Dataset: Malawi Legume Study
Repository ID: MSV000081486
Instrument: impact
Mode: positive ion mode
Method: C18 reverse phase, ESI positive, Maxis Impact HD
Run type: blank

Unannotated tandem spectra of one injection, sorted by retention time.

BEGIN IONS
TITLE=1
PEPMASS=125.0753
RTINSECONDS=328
84.958 999
102.971 379
83.061 290
97.075 290
81.039 260
84.974 230
120.978 200
84.058 190
END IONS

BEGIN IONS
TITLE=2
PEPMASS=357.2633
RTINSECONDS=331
357.263 999
267.265 97
213.064 91
167.047 73
95.015 56
255.146 54
188.969 50
316.827 48
247.954 46
295.122 42
301.291 42
195.036 36
272.874 36
181.085 34
246.918 34
355.276 32
END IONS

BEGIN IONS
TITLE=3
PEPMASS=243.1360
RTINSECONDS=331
243.138 999
163.117 89
85.029 84
84.958 75
87.980 73
135.007 73
166.981 66
219.083 66
225.175 63
160.045 61
222.002 52
123.114 49
178.977 49
204.017 49
140.067 47
162.110 47
176.945 47
80.947 45
85.098 40
END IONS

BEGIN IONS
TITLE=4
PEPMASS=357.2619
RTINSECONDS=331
357.262 999
355.283 180
149.043 85
201.085 82
299.991 82
297.961 80
335.099 80
339.203 80
215.904 74
202.983 69
85.063 64
175.041 64
249.947 64
277.017 51
351.947 51
149.008 46
228.035 46
337.970 46
313.173 44
138.991 41
219.017 41
355.149 41
END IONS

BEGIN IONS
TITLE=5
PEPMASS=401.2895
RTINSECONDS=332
401.289 999
384.007 83
290.008 77
177.013 67
368.682 60
377.012 58
267.938 54
383.665 54
221.011 52
303.109 52
399.300 52
341.235 50
366.994 50
210.893 48
195.922 46
133.965 44
159.010 42
175.093 42
113.964 40
311.840 37
292.982 35
80.948 33
255.988 33
279.064 33
310.915 33
337.069 33
END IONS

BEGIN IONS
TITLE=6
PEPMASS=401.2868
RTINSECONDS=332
401.284 999
133.975 245
205.159 136
336.023 109
399.308 109
371.764 105
342.408 99
271.112 90
135.077 81
160.966 81
335.016 78
95.051 71
323.126 71
333.209 68
359.205 68
399.239 65
248.973 62
338.211 62
140.997 59
151.981 59
279.957 59
116.965 53
291.959 50
393.010 50
END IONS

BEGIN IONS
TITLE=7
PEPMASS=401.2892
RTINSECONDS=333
401.290 999
399.310 166
387.999 105
377.006 102
321.970 95
384.069 93
132.994 88
170.955 88
343.171 83
162.993 80
185.928 78
278.882 78
278.988 78
315.970 73
179.010 71
179.107 63
371.973 63
296.947 58
371.075 58
378.000 58
115.075 56
116.964 56
241.997 51
144.100 49
151.006 49
274.916 49
283.134 49
129.990 44
END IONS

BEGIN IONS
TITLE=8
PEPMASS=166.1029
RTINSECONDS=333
124.088 999
166.099 910
84.959 320
83.059 132
126.071 98
125.988 74
150.059 65
END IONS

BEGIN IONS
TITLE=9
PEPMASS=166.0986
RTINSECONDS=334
166.096 999
124.087 737
84.958 224
125.092 203
143.999 175
151.189 118
125.991 103
107.062 90
111.090 72
138.044 72
102.970 62
88.956 54
153.118 51
149.026 49
148.087 41
END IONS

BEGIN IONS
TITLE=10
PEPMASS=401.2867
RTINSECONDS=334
401.285 999
399.310 135
178.016 98
381.241 78
378.988 76
340.140 73
361.920 73
133.076 69
204.976 69
236.153 69
376.998 69
230.092 66
309.956 66
343.850 66
179.014 64
188.981 61
245.930 59
276.003 56
214.066 54
235.049 54
311.946 54
325.169 54
399.186 54
386.280 51
237.934 49
253.952 49
372.259 49
272.019 47
END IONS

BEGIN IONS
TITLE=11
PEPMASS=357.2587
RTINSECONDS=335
357.263 999
355.278 150
308.142 121
237.965 118
327.179 102
216.088 95
140.068 92
251.061 86
245.073 73
245.952 73
280.077 73
329.198 73
242.157 70
349.032 70
179.066 67
274.944 67
315.092 67
251.120 60
90.973 57
291.083 57
274.898 51
288.928 51
319.235 51
347.742 51
END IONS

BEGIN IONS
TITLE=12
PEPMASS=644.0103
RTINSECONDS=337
644.010 999
207.003 114
641.368 101
494.806 95
595.729 93
317.068 88
228.022 77
470.885 75
474.857 72
321.123 67
339.298 67
578.961 67
324.669 65
486.952 65
303.920 62
371.888 62
135.117 59
271.131 59
448.975 59
578.567 59
159.067 57
352.072 57
177.113 54
225.012 54
301.097 54
459.185 54
521.052 54
586.517 54
END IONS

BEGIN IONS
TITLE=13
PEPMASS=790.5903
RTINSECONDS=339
184.073 999
790.599 452
168.041 312
117.091 299
644.014 299
87.044 210
294.936 210
139.015 204
185.076 204
475.120 204
684.592 197
746.807 197
528.212 185
157.118 178
691.180 178
125.000 172
465.227 165
480.267 159
642.771 159
175.136 146
370.264 146
436.972 140
594.099 140
191.167 134
197.118 134
397.805 134
568.900 134
715.012 134
END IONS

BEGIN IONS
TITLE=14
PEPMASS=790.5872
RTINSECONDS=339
790.582 999
184.077 644
117.092 329
787.665 329
168.034 282
240.130 228
621.007 228
460.149 208
581.607 208
728.309 208
256.970 201
240.024 194
251.058 188
465.359 188
485.881 181
666.739 181
604.535 168
423.854 161
140.959 154
602.019 154
647.299 154
783.661 148
326.084 134
392.841 134
638.992 134
603.028 127
623.124 127
644.957 127
END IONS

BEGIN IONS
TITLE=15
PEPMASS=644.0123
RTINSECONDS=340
644.011 999
423.033 117
629.374 96
458.135 93
243.039 83
625.298 83
180.980 80
213.043 77
578.904 75
109.026 69
345.945 67
288.147 64
641.024 64
207.005 59
230.946 59
507.100 59
593.538 59
174.028 56
206.982 56
310.946 53
602.834 53
140.068 51
313.279 51
333.193 51
413.009 51
507.875 48
605.238 48
317.069 45
END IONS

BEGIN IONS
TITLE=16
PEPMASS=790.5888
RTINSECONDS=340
184.073 999
790.593 843
117.092 344
600.870 246
169.033 240
394.046 221
613.788 214
143.125 201
213.110 182
513.204 182
745.553 175
773.568 175
747.020 169
347.178 162
533.079 162
536.543 162
779.518 156
448.910 149
185.074 143
218.857 143
435.051 143
355.977 136
718.979 136
788.092 136
789.038 136
168.041 130
247.126 130
309.186 130
END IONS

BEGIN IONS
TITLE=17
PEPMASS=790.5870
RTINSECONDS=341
168.040 999
184.076 835
790.586 757
461.937 265
774.557 265
117.091 250
787.653 250
740.627 234
263.959 211
658.124 211
533.044 203
345.016 195
492.989 195
683.287 195
194.120 180
82.945 172
477.059 172
586.762 172
292.221 164
332.975 164
723.019 164
786.682 164
186.078 156
208.890 156
470.235 156
643.355 156
687.299 156
743.943 156
END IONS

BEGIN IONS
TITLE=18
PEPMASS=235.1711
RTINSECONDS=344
235.172 999
135.060 98
213.009 85
105.032 75
149.940 72
179.109 67
90.974 59
202.092 59
217.988 57
179.068 54
191.128 49
194.991 49
213.099 44
214.934 44
178.785 41
END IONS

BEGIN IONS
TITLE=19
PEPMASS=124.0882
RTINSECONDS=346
124.086 999
85.031 41
END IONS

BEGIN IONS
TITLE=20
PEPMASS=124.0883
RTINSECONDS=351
124.087 999
105.032 57
108.065 44
85.040 36
79.054 27
115.965 27
END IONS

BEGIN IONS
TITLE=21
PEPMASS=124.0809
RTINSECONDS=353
84.051 999
95.086 475
END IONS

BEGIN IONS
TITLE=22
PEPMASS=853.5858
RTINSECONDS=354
853.583 999
238.953 69
689.978 67
117.097 65
544.120 62
761.887 60
849.641 60
329.009 54
343.078 52
376.881 48
658.218 48
125.034 46
280.011 46
579.791 46
766.968 46
823.620 46
481.674 42
528.860 42
792.052 42
829.058 42
184.072 40
471.028 40
532.837 40
674.173 40
807.032 40
199.965 37
304.999 37
567.015 37
END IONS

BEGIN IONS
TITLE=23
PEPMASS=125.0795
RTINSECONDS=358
125.083 999
84.958 123
END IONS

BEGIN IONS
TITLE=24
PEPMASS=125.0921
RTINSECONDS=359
84.959 999
83.060 557
102.970 528
84.938 182
END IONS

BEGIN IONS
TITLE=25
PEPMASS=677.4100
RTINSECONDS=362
677.402 999
537.535 191
536.534 71
631.401 71
564.012 67
135.001 64
207.004 60
240.942 60
337.097 60
408.867 60
605.057 60
572.986 58
582.317 58
356.851 55
374.305 53
338.009 51
536.569 51
546.837 51
564.996 51
569.803 51
409.074 49
539.489 49
349.710 47
358.390 47
521.130 47
617.156 47
625.038 47
318.064 44
END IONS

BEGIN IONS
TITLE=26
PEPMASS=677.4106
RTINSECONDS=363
677.411 999
88.047 155
540.526 107
632.396 105
285.129 102
538.521 97
536.548 92
674.492 87
180.110 84
346.905 76
453.033 71
631.371 71
359.794 68
450.227 68
387.291 66
463.065 66
585.398 66
673.400 63
128.957 60
618.748 60
227.025 55
271.919 55
280.267 55
380.885 55
451.754 55
499.295 55
443.023 52
620.849 52
END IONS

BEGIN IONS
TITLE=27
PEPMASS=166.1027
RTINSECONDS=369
124.085 999
125.086 238
150.065 134
84.957 130
162.006 117
102.969 108
124.117 104
124.051 95
143.995 91
122.051 82
141.815 78
149.074 78
126.993 74
END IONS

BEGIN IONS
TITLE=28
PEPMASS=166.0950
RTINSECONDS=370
166.097 999
124.086 876
120.976 159
125.086 139
84.959 126
85.034 83
108.062 76
148.090 76
134.050 68
149.082 68
97.075 66
162.006 58
155.054 53
141.067 40
END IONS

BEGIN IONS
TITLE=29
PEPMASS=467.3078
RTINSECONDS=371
467.308 999
327.299 185
186.126 126
239.145 116
442.803 101
465.261 97
465.300 91
203.114 88
125.000 82
335.119 82
175.140 75
323.109 75
117.093 72
243.269 72
256.878 72
264.001 69
438.983 69
449.038 69
373.949 66
444.104 66
262.915 63
288.923 63
369.021 63
464.800 63
337.081 60
356.915 60
406.906 60
298.885 57
END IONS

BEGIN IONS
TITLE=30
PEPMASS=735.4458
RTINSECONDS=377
735.450 999
184.072 94
436.198 69
689.439 67
645.028 59
631.390 54
305.182 52
470.805 47
732.500 44
135.016 42
322.313 42
328.935 39
474.888 39
506.969 39
417.153 37
146.092 34
209.100 34
294.316 34
465.227 34
111.006 32
343.202 32
563.781 32
657.881 32
688.960 32
698.238 32
357.189 30
612.965 30
227.091 29
END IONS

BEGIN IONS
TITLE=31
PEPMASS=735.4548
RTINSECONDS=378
735.451 999
184.073 178
689.422 124
354.861 77
663.198 77
732.497 77
234.181 72
265.269 70
185.076 56
633.038 56
375.020 54
467.112 54
337.103 52
391.155 52
297.209 50
264.268 47
733.512 47
614.521 43
688.871 43
405.186 40
563.792 40
575.236 40
591.526 40
592.523 40
635.094 40
676.273 40
396.053 38
589.357 38
END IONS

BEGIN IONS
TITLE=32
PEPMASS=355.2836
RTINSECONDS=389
355.280 999
131.090 142
113.078 87
255.907 84
117.064 76
288.911 76
103.057 73
195.026 68
293.145 68
125.022 65
238.014 65
272.140 65
296.952 65
147.088 63
144.095 60
200.986 60
90.979 57
191.023 54
251.045 54
266.940 54
290.084 49
221.121 44
END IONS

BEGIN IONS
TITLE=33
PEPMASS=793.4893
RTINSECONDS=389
793.490 999
747.485 237
790.585 168
184.074 151
400.198 145
327.250 118
724.164 118
326.313 108
666.209 108
538.566 105
569.054 99
665.141 95
750.799 95
575.859 92
480.010 89
441.308 85
504.069 85
195.003 79
326.274 79
749.476 79
748.485 76
461.952 72
632.433 72
200.000 69
541.167 69
564.764 66
603.512 66
631.406 66
END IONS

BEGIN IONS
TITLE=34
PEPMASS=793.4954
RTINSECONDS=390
793.489 999
747.481 261
87.043 166
411.010 115
748.485 115
789.718 110
789.672 100
695.377 87
169.032 84
451.290 84
184.075 82
661.051 82
576.348 79
588.935 77
414.363 74
592.308 74
789.527 74
448.905 72
578.766 69
482.209 64
147.007 59
203.130 59
661.771 59
721.004 59
183.207 56
307.107 56
537.546 56
661.360 56
END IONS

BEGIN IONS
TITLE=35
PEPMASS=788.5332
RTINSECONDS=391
184.074 999
87.044 325
185.081 167
524.506 105
689.450 93
158.988 87
86.102 84
203.187 84
772.201 84
151.039 80
186.079 77
525.512 77
679.110 77
747.446 77
327.291 74
553.250 74
728.760 74
172.955 71
357.177 71
666.310 68
786.436 68
120.970 65
278.922 65
345.914 65
653.776 65
722.814 65
395.332 62
401.910 62
END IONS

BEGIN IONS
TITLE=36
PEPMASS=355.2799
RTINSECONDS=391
355.284 999
162.067 152
331.307 129
353.272 119
121.104 112
80.950 89
221.770 82
311.269 79
118.072 76
123.045 76
331.227 73
128.953 56
END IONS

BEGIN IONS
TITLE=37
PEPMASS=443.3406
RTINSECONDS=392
443.337 999
107.074 120
441.282 105
90.977 92
188.922 92
270.168 89
400.805 89
220.177 83
409.276 83
180.076 77
167.057 74
377.229 74
427.210 74
285.105 62
197.077 59
342.898 59
395.837 59
429.029 59
272.917 55
350.982 55
178.012 52
330.998 52
80.947 49
360.948 49
441.240 49
END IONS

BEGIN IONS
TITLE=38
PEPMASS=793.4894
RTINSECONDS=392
793.493 999
87.043 168
790.675 157
790.558 149
184.069 145
458.880 133
644.009 133
455.354 129
156.994 125
748.509 125
791.651 125
747.487 121
435.230 118
689.438 118
198.970 114
339.285 110
790.604 110
355.928 106
502.709 106
461.273 98
722.176 98
145.084 94
311.119 94
758.727 94
569.201 90
187.063 86
661.839 86
668.545 86
END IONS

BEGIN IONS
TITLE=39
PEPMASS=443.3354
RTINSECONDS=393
443.334 999
316.147 73
262.196 63
253.115 61
408.997 57
425.760 57
88.047 55
377.775 55
137.100 52
332.862 52
213.063 50
341.235 48
196.889 46
295.057 46
318.854 46
99.086 44
305.960 44
238.929 42
209.100 40
256.058 40
275.020 40
305.106 40
315.887 40
340.069 38
441.253 38
90.977 36
164.923 36
279.010 36
END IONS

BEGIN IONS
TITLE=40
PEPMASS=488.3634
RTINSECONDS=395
488.362 999
140.084 319
442.917 250
313.268 222
89.062 194
485.280 180
155.015 173
226.952 167
123.039 153
307.780 153
449.775 153
229.955 146
259.915 146
297.898 146
462.029 146
446.018 139
463.158 139
294.124 132
330.878 132
300.264 118
353.927 118
380.222 118
219.042 111
486.778 111
END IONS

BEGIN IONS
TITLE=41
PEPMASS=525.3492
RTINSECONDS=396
341.306 999
525.347 669
88.036 285
342.308 236
509.402 197
106.045 142
522.342 130
421.272 115
339.283 109
354.307 109
419.283 103
508.315 103
523.099 94
89.058 91
464.192 88
509.292 85
327.207 79
265.096 76
271.277 76
173.015 70
219.098 70
222.119 70
81.030 67
155.006 67
233.170 64
244.164 64
354.172 61
360.968 61
END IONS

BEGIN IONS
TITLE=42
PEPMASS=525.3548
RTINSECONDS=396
525.352 999
341.307 847
88.037 392
175.139 226
509.407 226
106.047 215
337.114 146
339.276 146
421.275 141
342.309 127
327.200 121
81.031 116
166.091 113
173.021 110
89.057 105
508.294 88
247.061 86
510.413 83
85.100 80
331.206 80
244.158 77
514.343 77
238.968 75
266.253 75
312.251 75
509.303 72
462.974 69
467.165 69
END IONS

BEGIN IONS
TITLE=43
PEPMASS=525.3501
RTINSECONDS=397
341.306 999
342.311 467
508.308 377
88.038 336
421.263 331
341.243 286
106.052 276
339.291 256
125.083 211
175.136 211
506.277 191
222.993 181
327.198 181
285.930 176
127.152 166
510.404 166
163.072 156
421.297 156
89.057 151
212.117 146
229.162 146
268.260 146
522.393 146
421.125 141
523.250 141
90.064 131
169.082 131
155.009 121
END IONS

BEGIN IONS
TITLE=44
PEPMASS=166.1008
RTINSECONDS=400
166.098 999
124.087 597
84.958 123
125.081 110
82.029 85
80.940 57
81.041 41
148.091 41
107.062 39
END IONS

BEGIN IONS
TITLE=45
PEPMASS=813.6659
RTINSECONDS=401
184.074 999
811.668 157
552.539 109
553.557 69
125.000 58
319.985 48
298.309 44
217.195 38
296.289 38
554.475 38
157.042 36
355.245 36
411.863 36
749.044 34
795.639 32
228.977 31
811.616 29
326.258 28
697.481 28
185.078 27
186.171 27
234.014 27
313.109 27
537.489 27
326.306 25
337.098 25
498.273 25
547.030 25
END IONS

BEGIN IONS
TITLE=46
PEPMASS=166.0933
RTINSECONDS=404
124.087 999
125.088 141
148.089 132
84.960 116
98.068 65
150.066 56
159.985 56
143.996 39
END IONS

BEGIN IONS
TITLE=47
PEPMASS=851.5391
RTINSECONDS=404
851.535 999
847.569 110
805.530 94
806.524 81
495.212 77
839.366 73
233.035 71
258.019 69
848.587 69
86.093 62
632.441 62
190.922 56
357.845 52
87.044 50
435.678 50
705.864 48
283.018 46
505.230 46
554.890 46
591.805 46
643.393 46
280.176 44
671.803 44
704.895 44
774.967 44
257.153 42
577.813 42
709.483 42
END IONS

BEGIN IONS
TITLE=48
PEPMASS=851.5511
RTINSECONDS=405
87.046 999
805.521 879
847.600 859
848.563 819
839.383 580
107.087 559
658.041 559
364.006 539
439.162 539
88.044 500
286.994 500
563.286 500
589.789 500
747.489 500
139.076 480
498.184 480
610.385 460
180.893 440
682.348 440
688.444 440
712.809 440
241.166 420
381.874 420
806.922 420
819.222 420
190.967 400
737.014 400
741.166 400
END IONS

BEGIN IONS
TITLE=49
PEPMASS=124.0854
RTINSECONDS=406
124.087 999
121.831 20
END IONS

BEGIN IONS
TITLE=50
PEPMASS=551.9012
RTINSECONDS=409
186.125 999
233.182 999
369.334 999
228.900 790
313.198 720
543.854 697
549.304 697
405.156 651
244.157 627
251.093 627
107.085 604
136.050 604
128.943 581
173.023 581
332.951 534
375.989 534
487.020 534
81.034 511
408.180 511
528.324 511
549.139 511
117.091 488
181.086 488
290.929 488
298.357 488
346.822 488
435.230 488
549.056 488
END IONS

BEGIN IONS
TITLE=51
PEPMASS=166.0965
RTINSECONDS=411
166.098 999
124.088 649
143.989 66
84.956 64
82.025 50
83.059 45
END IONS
